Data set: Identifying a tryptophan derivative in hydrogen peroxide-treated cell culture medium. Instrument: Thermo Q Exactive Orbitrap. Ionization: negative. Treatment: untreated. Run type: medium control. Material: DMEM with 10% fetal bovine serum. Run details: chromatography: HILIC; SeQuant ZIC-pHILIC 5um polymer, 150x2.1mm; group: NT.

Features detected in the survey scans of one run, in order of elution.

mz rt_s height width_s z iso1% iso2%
68.0243 93 2.5e4 21 - - -
194.0677 93 2.4e4 8 - - -
116.9274 96 2.9e4 60 - - -
122.0362 98 3.1e4 10 - - -
173.9567 101 2.7e4 18 - - -
90.9703 103 2.5e5 6 - - -
156.9422 103 4.5e4 33 - - -
207.1385 103 2.9e4 64 - - -
242.1158 103 2.8e4 56 - - -
85.9985 105 4.9e4 10 - - -
220.9359 105 3.1e4 68 - - -
170.9960 105 3.0e4 50 - - -
139.9745 105 2.8e4 98 - - -
122.9665 106 8.6e4 129 - - -
154.9464 106 4.8e4 60 - - -
184.9672 106 4.2e4 66 - - -
134.9720 106 3.5e4 85 - - -
294.9038 106 2.7e4 30 - - -
125.8982 106 2.4e4 49 - - -
121.0521 107 6.5e4 12 - - -
242.0794 107 3.1e4 31 - - -
85.0032 107 2.8e4 85 - - -
186.0858 107 2.8e4 36 - - -
261.1107 107 2.6e4 30 - - -
143.0353 109 1.1e5 17 - - -
235.1701 110 2.9e4 50 - - -
227.0815 110 2.5e4 30 - - -
175.0810 110 2.5e4 27 - - -
112.0141 111 2.8e4 48 - - -
192.0520 111 2.7e4 8 - - -
232.9244 115 2.8e4 42 - - -
194.0929 115 2.7e4 34 - - -
271.0951 115 2.6e4 42 - - -
188.9386 117 9.1e4 135 - - -
258.9210 117 5.0e4 90 - - -
298.9137 117 4.7e4 83 - - -
320.8957 117 2.8e4 43 - - -
204.0521 117 2.6e4 14 - - -
125.8992 118 3.6e4 45 - - -
272.0187 122 2.7e4 43 - - -
105.9808 123 4.1e4 20 - - -
211.0813 123 3.0e4 60 - - -
94.9962 125 3.1e4 138 - - -
83.0376 126 3.8e4 26 - - -
68.0243 127 3.1e4 29 - - -
156.0306 127 3.0e4 11 - - -
126.0550 127 2.4e4 54 - - -
305.1271 128 3.0e4 114 - - -
172.9571 130 2.4e5 135 - - -
235.9533 130 4.8e4 29 - - -
336.8989 130 4.4e4 45 - - -
198.9537 131 5.9e4 122 - - -
103.9979 132 4.2e4 112 - - -
280.0952 132 2.8e4 8 - - -
161.0540 132 2.6e4 11 - - -
163.0981 132 2.4e4 16 - - -
276.9317 134 3.6e4 68 - - -
94.9627 134 3.1e4 146 - - -
149.0476 134 2.5e4 17 - - -
107.0149 135 1.2e5 17 - - -
144.0193 137 3.1e4 57 - - -
106.0996 138 4.7e4 13 - - -
109.0601 138 3.3e4 13 - - -
118.0036 138 3.1e4 29 - - -
231.0884 138 2.5e4 16 - - -
309.1222 138 2.4e4 15 - - -
107.0156 139 9.1e4 8 - - -
291.1115 139 2.6e4 31 - - -
87.0189 139 2.3e4 16 - - -
168.0492 140 4.3e4 142 - - -
219.0995 142 2.8e4 50 - - -
77.0134 143 2.4e4 8 - - -
112.0586 146 2.8e4 39 - - -
760.5163 147 7.0e4 19 1 48 -
773.5369 147 6.5e4 15 - - -
178.0978 147 3.4e4 33 - - -
201.0969 147 3.2e4 10 - - -
290.1162 147 3.1e4 12 - - -
108.0273 147 2.9e4 18 - - -
235.0735 147 2.7e4 35 - - -
747.5208 148 1.4e5 17 - - -
819.5214 148 8.9e4 15 1 59 -
865.5060 148 5.8e4 14 - - -
325.1663 148 3.7e4 5 - - -
786.5321 148 3.6e4 12 - - -
263.1051 148 3.1e4 20 - - -
91.0052 148 2.6e4 83 - - -
857.5218 149 6.6e4 21 1 50 -
195.9683 149 3.7e4 137 - - -
125.8985 149 2.9e4 14 - - -
176.0821 151 1.7e5 62 - - -
186.0666 151 3.9e4 33 - - -
83.0376 151 3.9e4 24 - - -
209.0576 151 2.4e4 17 - - -
107.0550 152 1.5e5 14 - - -
393.7696 152 1.2e5 23 - - -
332.1741 152 1.0e5 23 - - -
866.5089 152 3.7e4 10 - - -
883.5378 154 9.3e4 21 - - -
465.3048 154 7.5e4 15 - - -
716.5258 154 3.1e4 16 - - -
108.0322 156 1.7e5 166 - - -
223.0280 156 1.5e5 19 - - -
282.1109 156 6.2e4 82 - - -
144.0431 156 5.0e4 23 - - -
367.3585 156 4.8e4 10 - - -
241.0562 156 4.5e4 14 - - -
618.5846 156 3.7e4 15 - - -
203.1044 156 3.5e4 28 - - -
646.6164 158 9.2e4 24 - - -
748.5288 158 8.6e4 20 - - -
240.0590 158 7.8e4 19 - - -
644.6005 158 6.6e4 13 - - -
339.3269 158 6.3e4 18 - - -
473.2830 158 6.0e4 15 - - -
653.3040 158 4.2e4 13 - - -
746.5157 158 3.8e4 15 - - -
114.9352 160 2.5e5 52 - - -
387.1853 160 2.5e5 15 1 28 -
252.1002 160 2.5e5 24 - - -
203.0932 160 2.4e5 159 - - -
237.0892 160 2.3e5 38 - - -
158.0714 160 2.1e5 144 - - -
230.1044 160 2.0e5 73 - - -
311.2957 160 1.9e5 17 - - -
187.0730 160 1.9e5 143 - - -
536.5063 160 1.8e5 15 1 36 -
143.0354 160 1.5e5 64 - - -
401.2006 160 1.5e5 17 - - -
107.0149 160 1.5e5 29 - - -
325.0775 160 1.4e5 15 - - -
224.0938 160 1.3e5 58 - - -
818.5576 160 1.3e5 19 1 50 -
846.5902 160 1.2e5 23 1 49 -
223.0734 160 1.2e5 58 - - -
226.0843 160 1.2e5 59 - - -
159.0303 160 1.2e5 38 - - -
266.1160 160 1.1e5 57 - - -
183.0106 160 1.1e5 13 - - -
722.5152 160 1.1e5 28 1 49 -
547.2841 160 1.1e5 13 - - -
116.9334 160 1.1e5 57 - - -
158.0544 160 1.0e5 145 - - -
158.0351 160 9.3e4 42 - - -
240.1000 160 9.2e4 61 - - -
793.5465 160 9.0e4 28 1 65 -
278.1159 160 8.8e4 40 - - -
194.9731 160 8.7e4 12 - - -
270.1109 160 8.7e4 41 - - -
173.0655 160 8.2e4 32 - - -
367.2316 160 8.2e4 15 - - -
199.0812 160 8.0e4 22 - - -
181.0512 160 7.7e4 23 - - -
166.0396 160 7.7e4 14 - - -
79.0290 160 7.3e4 35 - - -
214.1093 160 7.3e4 57 - - -
174.0413 160 7.1e4 88 - - -
309.1745 160 7.1e4 8 - - -
238.0843 160 7.1e4 59 - - -
314.0781 160 6.9e4 15 - - -
174.0858 160 6.8e4 50 - - -
185.0574 160 6.4e4 55 - - -
297.2798 160 6.3e4 13 - - -
534.4898 160 6.3e4 11 - - -
228.0999 160 6.3e4 25 - - -
451.3908 160 6.0e4 11 - - -
149.0086 160 5.8e4 10 - - -
279.1637 160 5.7e4 10 - - -
135.0383 160 5.5e4 26 - - -
501.3143 160 5.4e4 13 - - -
212.0573 160 5.2e4 23 - - -
160.0871 160 5.1e4 72 - - -
750.5471 160 5.1e4 31 - - -
242.1760 160 4.9e4 11 - - -
67.1753 160 4.8e4 10 - - -
150.0493 160 4.8e4 32 - - -
146.0480 160 4.5e4 20 - - -
373.1693 162 2.1e5 15 - - -
337.1843 162 1.6e5 15 - - -
307.2644 162 1.5e5 17 - - -
353.2165 162 1.1e5 15 - - -
365.3427 162 7.7e4 17 - - -
333.2801 162 7.6e4 15 - - -
259.1113 162 7.4e4 12 - - -
84.0444 162 7.0e4 192 - - -
764.5099 162 6.8e4 13 - - -
359.1536 162 6.7e4 11 - - -
119.0433 162 6.2e4 37 - - -
364.3586 162 6.0e4 11 - - -
92.0130 162 5.9e4 13 - - -
395.2957 162 5.7e4 14 - - -
71.0127 162 5.6e4 47 - - -
85.0396 162 3.8e4 38 - - -
323.1688 164 2.3e5 15 - - -
283.1374 164 2.1e5 13 - - -
309.1532 164 2.0e5 15 - - -
283.1105 164 1.3e5 11 - - -
295.2644 164 1.0e5 17 - - -
311.2669 164 1.0e5 15 - - -
71.7602 164 9.6e4 11 - - -
67.1756 164 9.2e4 7 - - -
325.2890 164 9.0e4 17 - - -
337.3115 164 7.8e4 21 - - -
343.3218 164 6.1e4 15 - - -
309.2225 164 5.5e4 19 - - -
339.3119 164 4.7e4 17 - - -
905.0606 164 4.5e4 19 - - -
285.2224 166 1.7e5 19 - - -
295.1374 166 1.6e5 11 - - -
251.2017 166 1.2e5 15 - - -
283.3492 166 1.1e5 17 - - -
319.2278 166 9.8e4 17 - - -
249.1495 166 8.8e4 19 - - -
806.5947 166 8.2e4 27 - - -
792.5427 168 2.2e5 23 - - -
255.3087 168 2.0e5 17 - - -
301.2173 168 2.0e5 17 - - -
269.2123 168 1.6e5 13 - - -
341.3060 168 1.5e5 17 - - -
249.1529 168 1.4e5 13 - - -
301.2537 168 1.4e5 19 - - -
121.0284 168 9.8e4 43 - - -
293.2123 168 9.3e4 13 - - -
337.3307 168 8.1e4 19 - - -
255.0879 168 7.7e4 13 - - -
233.1544 168 7.3e4 13 - - -
91.0389 168 7.3e4 28 - - -
281.1626 168 7.3e4 15 - - -
361.2388 168 6.1e4 7 - - -
319.1916 168 5.7e4 13 - - -
804.5782 168 5.5e4 15 - - -
312.2909 168 4.6e4 9 - - -
315.2905 169 2.2e5 13 1 23 -
225.1857 169 2.1e5 11 - - -
213.1855 169 1.4e5 13 - - -
299.2592 169 1.3e5 17 - - -
388.1559 169 1.1e5 15 - - -
295.1550 169 1.0e5 9 - - -
239.1286 169 1.0e5 11 - - -
385.1787 169 1.0e5 11 - - -
220.1463 169 9.9e4 13 - - -
269.1158 169 8.7e4 46 - - -
239.2015 169 8.7e4 13 - - -
319.1550 169 7.9e4 7 - - -
389.3279 169 7.8e4 15 - - -
766.5248 169 7.8e4 25 - - -
311.2230 169 7.6e4 15 - - -
281.1216 169 7.5e4 7 - - -
93.0179 169 7.5e4 75 - - -
249.0779 169 7.0e4 15 - - -
335.2230 169 6.8e4 16 - - -
373.2962 169 6.2e4 9 - - -
286.0470 169 6.1e4 23 - - -
291.1605 169 6.1e4 11 - - -
848.6052 169 6.0e4 37 - - -
233.1908 169 4.5e4 17 - - -
195.1384 169 3.9e4 11 - - -
385.1663 171 2.4e5 14 1 22 -
241.0720 171 2.2e5 15 2 32 -
265.1081 171 2.2e5 16 - - -
271.2280 171 2.0e5 17 - - -
205.1593 171 1.1e5 20 - - -
264.1003 171 9.2e4 16 - - -
313.2385 171 9.0e4 16 - - -
280.2647 171 8.4e4 18 - - -
307.1552 171 8.2e4 16 - - -
234.0641 171 7.2e4 16 - - -
135.0441 171 6.7e4 18 - - -
763.5641 171 6.2e4 29 - - -
178.0808 171 5.5e4 14 - - -
126.0662 171 5.0e4 61 - - -
359.2227 171 4.8e4 13 - - -
279.1965 171 4.5e4 11 - - -
127.0390 171 4.4e4 29 - - -
190.0808 171 4.4e4 22 - - -
243.1964 171 4.1e4 16 - - -
190.0615 171 4.1e4 15 - - -
524.3003 171 4.0e4 11 - - -
185.1540 173 1.5e5 14 - - -
269.1397 173 1.2e5 12 - - -
244.1376 173 8.9e4 12 - - -
270.2440 173 8.5e4 16 - - -
197.1541 173 7.6e4 12 - - -
315.2543 173 6.3e4 12 - - -
199.0813 175 4.1e4 20 - - -
83.0103 175 3.9e4 34 - - -
191.0762 175 3.2e4 29 - - -
185.0462 177 4.8e4 29 - - -
213.1492 177 4.6e4 16 - - -
195.9685 177 4.4e4 36 - - -
227.0683 177 3.6e4 10 - - -
245.1155 177 3.1e4 26 - - -
223.1337 177 2.8e4 10 - - -
215.9701 179 1.3e5 10 - - -
289.1447 179 9.0e4 14 - - -
584.3589 179 8.8e4 21 1 41 -
599.3220 179 8.5e4 21 - - -
333.1978 179 8.4e4 12 - - -
169.1226 179 7.6e4 13 - - -
351.2181 179 6.9e4 15 - - -
187.1333 179 6.7e4 11 - - -
365.1398 179 5.5e4 17 - - -
285.2072 179 5.1e4 14 - - -
217.9671 179 4.2e4 7 - - -
285.1344 179 2.4e4 12 - - -
298.1452 180 1.2e5 14 - - -
253.1445 180 8.9e4 23 - - -
498.2907 180 8.4e4 12 - - -
196.0246 180 5.3e4 11 - - -
134.8638 180 5.1e4 36 - - -
478.2947 180 5.0e4 17 - - -
227.0711 182 7.4e4 11 - - -
201.0222 182 4.0e4 9 - - -
155.1069 183 6.0e4 19 - - -
556.3274 185 2.2e5 17 1 26 -
173.0244 185 1.4e5 8 - - -
227.1221 185 1.2e5 13 - - -
223.1813 185 1.1e5 16 - - -
582.3433 185 9.5e4 19 - - -
230.9966 185 8.7e4 10 - - -
480.3104 185 4.7e4 15 - - -
105.0585 185 4.7e4 23 - - -
166.0397 185 3.9e4 10 - - -
249.0322 185 3.4e4 6 - - -
273.1325 185 3.3e4 11 - - -
263.1052 185 3.0e4 22 - - -
287.2230 185 3.0e4 9 - - -
145.0591 185 2.9e4 22 - - -
146.0480 185 2.4e4 11 - - -
113.0593 185 2.4e4 33 - - -
221.0816 186 1.7e5 10 - - -
94.9960 186 7.8e4 9 - - -
121.0284 186 7.6e4 22 - - -
185.1111 186 6.4e4 13 - - -
436.2840 186 6.1e4 16 - - -
329.2338 186 6.1e4 17 - - -
554.3110 186 4.3e4 8 - - -
201.1127 186 4.0e4 24 - - -
270.0259 186 3.5e4 8 - - -
409.2366 186 3.0e4 14 - - -
452.2792 186 2.9e4 9 - - -
177.0914 186 2.7e4 9 - - -
99.0441 187 3.4e4 27 - - -
173.1176 189 5.8e4 14 - - -
108.0467 189 2.7e4 21 - - -
85.0397 189 2.4e4 21 - - -
211.1448 190 2.2e5 12 1 11 -
353.2340 190 1.2e5 12 1 19 -
141.0912 190 6.4e4 13 - - -
542.3479 190 4.3e4 14 - - -
238.1087 190 4.0e4 12 - - -
227.1286 190 3.6e4 18 - - -
148.9517 190 3.2e4 8 - - -
528.2959 190 3.0e4 8 - - -
183.0517 190 3.0e4 13 - - -
369.2286 190 3.0e4 20 - - -
226.9944 190 2.6e4 8 - - -
448.3079 191 1.2e5 12 - - -
198.0701 191 5.4e4 10 - - -
275.0930 191 3.8e4 8 - - -
170.9847 194 2.8e4 9 - - -
277.1560 195 6.6e4 10 - - -
185.1177 195 5.1e4 30 - - -
225.0074 195 4.4e4 9 - - -
85.9985 195 3.3e4 5 - - -
341.2814 195 2.8e4 5 - - -
179.0707 196 2.6e4 11 - - -
142.0990 196 2.6e4 6 - - -
227.0710 198 7.9e4 7 - - -
159.1018 198 6.5e4 19 - - -
97.0648 198 3.7e4 5 - - -
903.4679 198 3.4e4 20 2 108 -
188.0744 198 3.2e4 5 - - -
109.0603 198 2.4e4 25 - - -
106.0600 199 2.5e5 22 - - -
107.0557 199 1.1e5 97 - - -
199.1266 199 3.6e4 14 - - -
958.5239 199 3.1e4 15 2 87 -
148.0871 199 2.7e4 24 - - -
165.0185 199 2.6e4 16 - - -
171.1019 201 1.5e5 20 - - -
145.0861 201 1.4e5 8 - - -
228.1603 201 9.4e4 8 - - -
243.1713 201 7.0e4 9 - - -
127.0755 201 5.4e4 18 - - -
182.0929 201 5.1e4 9 - - -
148.0700 201 5.0e4 33 - - -
268.0954 201 3.7e4 8 - - -
227.0928 201 3.5e4 12 - - -
213.1127 201 3.4e4 12 - - -
181.0513 201 3.2e4 27 - - -
226.0925 201 3.2e4 24 - - -
125.0540 201 3.2e4 18 - - -
96.0193 201 3.1e4 21 - - -
959.5272 201 3.1e4 25 - - -
203.0763 201 3.1e4 22 - - -
129.0278 202 2.5e5 8 - - -
273.1282 202 1.4e5 6 - - -
237.1243 202 1.4e5 9 - - -
107.0154 202 1.1e5 18 - - -
